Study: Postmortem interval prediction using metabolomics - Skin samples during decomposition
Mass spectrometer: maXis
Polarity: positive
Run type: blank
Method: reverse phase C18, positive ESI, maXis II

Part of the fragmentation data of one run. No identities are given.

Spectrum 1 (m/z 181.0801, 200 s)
97.9724=100;130.0803=60;156.0950=92;159.9541=50;159.9725=51;173.0520=26;173.0764=17;177.9748=49

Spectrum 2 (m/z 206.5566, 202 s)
105.0326=100;161.0973=5;162.0123=17;165.0536=17;179.0009=4;197.0139=22;201.9855=12

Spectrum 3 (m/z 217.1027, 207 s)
105.0331=100;109.0996=9;160.9808=23;167.0296=13;175.0381=6;178.9947=9;182.9884=9;193.9267=11;195.0620=11;197.0217=14;215.0267=15;217.1032=20

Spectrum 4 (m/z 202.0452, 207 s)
95.0791=22;105.0680=19;152.9180=4;160.1369=14;178.9975=13;185.0154=5;197.0059=14;202.0475=100

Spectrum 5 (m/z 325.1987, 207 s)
95.0761=20;109.1002=24;113.0988=15;161.9408=9;163.1321=18;167.1421=20;199.1626=18;243.0630=23;249.1982=22;255.0189=30;265.2169=13;269.1394=17;282.9721=16;283.2586=26;285.2331=17;303.0331=9;305.2041=19;323.1523=21;323.2032=8;325.1981=100

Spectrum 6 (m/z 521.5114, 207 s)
149.0661=22;186.9878=23;213.9487=18;227.8978=17;233.0865=11;247.0922=57;250.8915=18;250.9153=11;295.0904=22;301.9872=12;321.9035=24;331.0169=21;337.1100=100;337.2114=19;339.2067=15;339.9318=10;368.3978=36;407.6854=5;453.9568=20;460.5010=15;462.9953=22;480.3924=22;499.9690=21;507.5214=43;515.1813=19

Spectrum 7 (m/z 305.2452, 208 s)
89.0192=89;105.0157=67;105.0377=78;125.0964=68;145.0534=91;145.0901=95;163.0704=72;167.0588=64;196.9935=62;231.0770=100;239.9949=64;245.1191=59;247.1273=39;259.0049=16;267.0543=55;285.0286=43

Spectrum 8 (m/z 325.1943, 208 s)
97.1071=100;123.1203=99;131.0773=79;131.1146=68;149.0527=25;167.1454=68;209.1919=77;238.0825=49;265.2570=68;266.2452=63;267.1470=61;279.2459=17;284.0278=58;285.0594=51;285.2677=69;302.9983=41;305.0592=41;323.0816=58

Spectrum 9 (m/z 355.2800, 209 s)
105.0332=24;222.0226=17;238.1079=24;256.2617=20;285.0603=20;303.1869=16;353.0661=16;353.2244=19;355.2747=100

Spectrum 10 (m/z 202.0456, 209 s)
85.1033=9;97.0952=9;125.0670=11;127.0727=8;149.0947=11;160.9641=7;178.9681=9;179.1215=15;181.0230=15;183.0984=10;183.8363=4;202.0490=100

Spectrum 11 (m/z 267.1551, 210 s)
155.0934=27;160.9929=13;181.0807=23;191.1046=14;193.1507=15;201.9910=13;223.1761=29;248.2281=16;267.1540=100

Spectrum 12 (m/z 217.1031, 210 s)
105.0114=24;105.0324=100;178.9975=23;189.0502=14;195.0521=27;195.9577=16;196.9908=14;214.9731=19;215.0264=19

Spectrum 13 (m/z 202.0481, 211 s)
134.0117=10;165.1301=14;176.9864=17;183.0348=14;183.1414=16;189.0439=11;202.0470=100

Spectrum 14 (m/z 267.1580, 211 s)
97.0938=13;111.0850=4;141.0800=9;147.1191=11;153.0930=7;171.0950=11;209.0885=14;240.0943=9;243.1038=10;245.0580=9;265.1329=14;267.1546=100

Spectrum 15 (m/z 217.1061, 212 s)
105.0341=100;160.9911=23;177.0928=9;179.0011=22;181.1153=10;197.0195=6;215.0183=22

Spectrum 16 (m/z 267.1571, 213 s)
153.0905=9;160.9548=10;163.0364=8;168.1395=10;183.0786=6;233.0654=7;267.1552=100

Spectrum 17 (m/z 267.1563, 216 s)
105.0380=9;123.1189=8;151.0717=8;167.1110=5;178.9990=9;200.9897=8;234.9120=3;242.9472=6;247.0783=8;263.0623=8;265.1323=6;267.1551=100

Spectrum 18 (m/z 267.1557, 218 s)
167.1766=10;205.0126=10;210.0406=18;211.0624=15;215.0158=18;233.0325=7;245.0283=16;249.1612=15;249.2002=18;251.2187=18;263.0218=13;267.1545=100

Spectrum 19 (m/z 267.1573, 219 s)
93.0721=18;95.0469=13;197.0106=10;200.0462=16;229.0651=21;245.0467=12;249.1837=4;261.0968=11;267.1555=100

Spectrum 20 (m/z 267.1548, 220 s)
106.0391=5;228.0132=12;265.1137=13;267.1569=100

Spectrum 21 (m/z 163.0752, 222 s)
105.0346=50;163.0762=100

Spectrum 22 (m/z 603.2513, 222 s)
187.0842=4;215.0053=4;233.0473=4;244.0937=3;256.9437=5;261.0457=5;261.0984=22;262.1016=3;289.0545=3;289.1397=6;291.1124=3;337.1044=24;365.0144=3;365.0608=10;365.0973=23;365.1336=100;366.0181=5;366.0898=4;366.1363=19;367.1442=6;369.3649=4;383.1241=5;410.0034=4;410.0839=4;528.8826=4;541.2769=5;565.0512=5;600.0587=6

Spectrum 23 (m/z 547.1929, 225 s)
233.0771=19;234.0853=3;337.1034=100;338.1067=18

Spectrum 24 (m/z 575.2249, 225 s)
233.0831=8;261.1067=36;262.1100=7;337.0434=11;337.1031=100;338.1052=17;339.1321=3;365.1314=97;366.1385=35;367.1423=6

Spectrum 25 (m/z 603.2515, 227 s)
174.0796=4;200.9944=3;233.0727=6;257.1492=4;261.0453=4;261.1097=36;261.1412=4;262.1171=6;285.1127=5;289.0193=5;289.1332=4;290.9735=5;293.1228=6;303.0223=7;315.1319=5;337.0601=4;337.1060=35;337.2091=4;339.2250=6;355.2053=8;357.2175=5;360.0450=6;365.1353=100;365.9822=5;366.0371=5;366.1362=20;366.9713=4;367.0935=4;369.1178=5;393.2907=5;395.0446=5;396.0443=4;408.0605=7;409.0480=5;435.0691=4;569.1750=4

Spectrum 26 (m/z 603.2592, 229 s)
161.9381=4;211.0932=4;227.1593=5;233.0442=4;261.1172=19;262.1161=5;267.1094=5;269.1542=4;291.1512=4;322.1098=5;337.0949=15;339.2206=4;344.9322=3;345.0608=4;361.0191=5;363.1318=4;365.0211=6;365.0553=4;365.1361=100;366.1403=21;367.1107=5;367.1440=12;393.0176=3;396.1720=4;408.0627=3;410.0533=4;413.0494=4;567.1915=4;578.0424=4;601.1525=4;601.1861=5

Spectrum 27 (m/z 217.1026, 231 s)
84.9149=14;105.0374=100;106.0361=12;160.9902=10;162.0305=8;163.1495=15;197.0132=19;197.1788=5;214.9654=14;215.0128=24

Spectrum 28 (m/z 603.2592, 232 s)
149.0519=5;197.0113=3;201.2592=4;229.9185=4;231.0651=3;261.1073=30;262.1120=4;283.1164=3;285.0483=4;299.9116=3;322.1857=4;327.0594=4;337.1001=8;338.0905=3;339.1562=3;357.2325=4;361.2405=5;365.1368=100;366.0821=4;366.1410=10;367.1435=5;367.1735=4;390.9690=4;409.0321=4;413.0490=3

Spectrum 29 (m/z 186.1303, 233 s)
127.0902=6;145.1119=19;145.9817=3;162.0013=6;163.0661=14;163.0809=21;163.1083=40;163.1750=3;164.1192=15;181.0943=12;181.1250=39;182.1215=18;183.0412=2;186.1327=100

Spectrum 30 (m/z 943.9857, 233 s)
173.0644=10;212.1286=9;237.1370=4;262.1110=13;274.9742=8;303.0328=6;308.8883=6;322.9124=8;332.1234=5;337.0932=8;339.1803=6;351.2150=8;377.8885=9;427.0153=8;435.9842=7;450.8754=6;454.9294=8;462.8756=7;508.9844=4;537.0778=6;572.2903=8;594.9157=4;748.8843=4;815.5608=4;820.8481=11;897.5211=6;905.3463=5;928.2218=5;929.4076=2;942.4467=6;943.9874=100

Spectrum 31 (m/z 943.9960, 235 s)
161.0929=5;186.0820=4;219.1353=3;233.0476=6;234.0900=6;251.1727=6;285.0134=5;317.1863=6;325.1450=3;337.0916=4;338.1145=4;436.9065=6;438.2464=2;438.8741=3;502.0670=5;513.2151=5;543.0272=4;570.8346=6;597.0722=4;606.0270=3;606.0845=3;609.2823=3;621.2580=2;633.2663=4;633.3703=4;662.7851=4;678.9835=6;681.1635=4;712.3821=2;731.2476=4;733.1218=4;762.0266=4;900.7880=3;903.5822=4;903.9991=5;943.9973=100

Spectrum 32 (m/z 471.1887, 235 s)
226.1713=7;233.0768=15;256.1569=4;259.0950=7;261.1096=100;262.1086=9;263.0261=11;337.0901=7;433.0498=10;449.1150=7;469.2095=5

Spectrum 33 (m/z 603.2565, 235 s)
161.9641=7;185.0227=3;215.0230=3;249.0074=7;257.0500=4;261.0702=5;261.1126=21;336.9322=5;337.0800=14;337.2122=5;347.0216=4;357.1660=4;365.1293=100;365.1987=4;366.0283=3;366.1384=15;367.1385=5;372.0297=4;377.0316=6;391.0521=6;395.9979=5;407.0091=5;409.0573=7;425.0672=4;469.1807=5;564.1757=4;596.4066=4

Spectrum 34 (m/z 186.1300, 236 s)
105.0041=19;105.0267=15;121.0982=9;127.0857=22;143.9973=15;145.1025=5;160.9944=9;163.0778=25;163.1147=83;165.1087=11;170.0314=9;181.1065=31;181.1238=37;186.1311=100

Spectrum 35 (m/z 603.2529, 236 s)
156.9815=3;160.9825=5;197.0156=4;231.0953=4;244.1218=5;259.0822=5;261.1136=30;262.1029=9;267.0421=3;321.1959=4;325.1686=4;327.1653=3;337.0699=5;337.1003=12;339.2199=7;343.0729=4;353.1662=3;365.0070=3;365.0389=5;365.0731=6;365.1327=100;366.0871=3;366.1391=18;367.1456=9;389.0458=4;395.0486=4;408.0452=4;409.0437=7;411.0508=4;563.1470=3;601.1265=3

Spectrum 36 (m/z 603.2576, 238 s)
109.1065=6;227.0214=7;243.0770=3;255.0950=4;261.1057=12;267.0475=4;277.1097=6;285.0546=4;290.2224=4;312.1829=5;319.1953=4;331.1612=5;337.0623=4;337.1047=17;338.1064=6;339.0788=5;339.2085=6;361.1820=5;365.0367=8;365.1357=100;366.1352=38;367.1386=9;367.1720=5;379.0099=5;395.0546=4;408.0446=5;409.0465=8;457.0551=4;485.1191=4;514.8561=4;591.9456=4

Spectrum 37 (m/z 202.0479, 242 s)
86.1024=12;89.0148=8;161.0653=3;179.0013=13;183.1378=9;185.1189=11;202.0465=100

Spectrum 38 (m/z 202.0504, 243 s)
116.0007=100;143.0956=83;177.9772=77

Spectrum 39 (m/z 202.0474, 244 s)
106.0504=9;107.0403=12;178.9913=24;185.0179=6;202.0505=100

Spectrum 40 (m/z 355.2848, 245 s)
105.0274=100;146.0824=53;222.0487=75;234.0723=92;312.9016=24;313.0084=78;315.1527=63;316.2298=47;353.0715=54;353.0917=81
